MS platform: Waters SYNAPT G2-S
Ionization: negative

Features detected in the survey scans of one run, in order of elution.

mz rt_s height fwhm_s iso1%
291.883 826 9.6e2 60 -
173.872 826 8.9e2 20 -
229.874 826 8.6e2 48 -
166.910 826 6.8e2 44 -
482.812 826 6.0e2 15 -
217.861 826 5.7e2 25 -
418.844 826 5.7e2 32 -
576.758 826 5.3e2 43 -
354.834 826 3.7e2 40 -
308.863 826 3.5e2 20 -
148.900 826 3.4e2 40 -
250.839 826 3.2e2 44 -
153.922 826 2.9e2 41 -
188.933 826 2.4e2 20 -
340.835 826 1.7e2 56 -
492.805 830 1.2e3 43 27
350.858 830 7.5e2 32 -
261.850 830 7.3e2 36 -
463.767 830 6.6e2 25 -
233.930 830 6.6e2 32 -
428.796 830 6.0e2 44 35
395.780 830 5.7e2 23 -
605.754 830 5.4e2 20 -
422.822 830 5.3e2 25 -
391.842 830 5.0e2 81 -
595.698 830 5.0e2 28 -
618.786 830 4.5e2 43 -
346.840 830 4.5e2 25 -
190.873 830 4.4e2 12 -
260.862 830 4.1e2 20 -
550.802 830 4.1e2 23 -
456.788 830 3.6e2 41 -
776.639 830 3.5e2 33 -
275.906 830 3.3e2 16 -
329.836 830 3.1e2 40 -
378.777 830 3.0e2 23 -
312.840 830 2.7e2 32 -
393.784 830 2.6e2 28 -
508.767 830 2.5e2 23 -
634.758 830 2.3e2 25 -
469.817 830 2.3e2 48 -
456.755 830 1.5e2 20 -
294.830 833 9.5e2 44 -
237.908 833 8.5e2 48 -
323.855 833 7.5e2 43 -
278.853 833 6.9e2 28 -
556.815 833 6.5e2 33 -
205.934 833 5.6e2 40 -
359.871 833 5.5e2 48 -
443.831 833 5.4e2 23 -
206.973 833 5.4e2 28 -
218.867 833 4.9e2 32 -
191.936 833 4.1e2 32 -
624.801 833 4.0e2 48 -
388.801 833 3.9e2 43 -
407.814 833 3.8e2 28 -
574.759 833 3.6e2 48 -
193.918 833 3.6e2 43 -
537.767 833 3.4e2 33 -
416.844 833 3.3e2 48 -
227.883 833 3.1e2 36 -
421.808 833 2.8e2 28 -
644.744 833 2.7e2 36 -
486.832 833 2.6e2 28 -
397.823 833 2.1e2 44 -
146.931 838 5.9e2 33 -
335.890 838 5.9e2 40 -
241.901 838 5.8e2 51 -
482.807 838 4.9e2 36 -
428.791 838 4.8e2 31 44
197.901 838 4.4e2 28 -
433.873 838 3.5e2 64 -
506.769 838 3.1e2 23 -
531.756 838 2.8e2 23 -
137.899 838 2.6e2 41 -
591.727 838 2.6e2 25 -
149.928 838 2.4e2 56 -
252.829 838 1.4e2 16 -
407.848 841 9.2e2 43 21
582.774 841 4.4e2 40 -
188.011 841 2.9e2 20 -
514.891 841 2.2e2 28 -
392.779 841 2.1e2 48 -
343.801 841 1.7e2 33 -
158.892 841 1.5e2 36 -
491.805 846 3.6e2 36 -
339.198 846 1.5e2 44 -
271.874 850 8.9e2 64 -
117.936 850 5.5e2 64 -
291.864 850 2.6e2 33 -
341.863 850 2.2e2 51 -
366.891 850 1.7e2 25 -
595.802 854 2.6e2 33 -
208.933 854 1.6e2 61 -
191.019 854 1.4e2 44 -
340.865 858 2.2e2 23 -
210.948 858 1.7e2 28 -
377.860 861 3.2e2 31 -
435.854 866 2.2e2 31 -
297.154 866 1.7e2 23 -
322.905 869 4.4e2 28 -
497.819 869 2.9e2 64 -
556.752 869 2.3e2 36 -
376.878 874 2.0e2 16 -
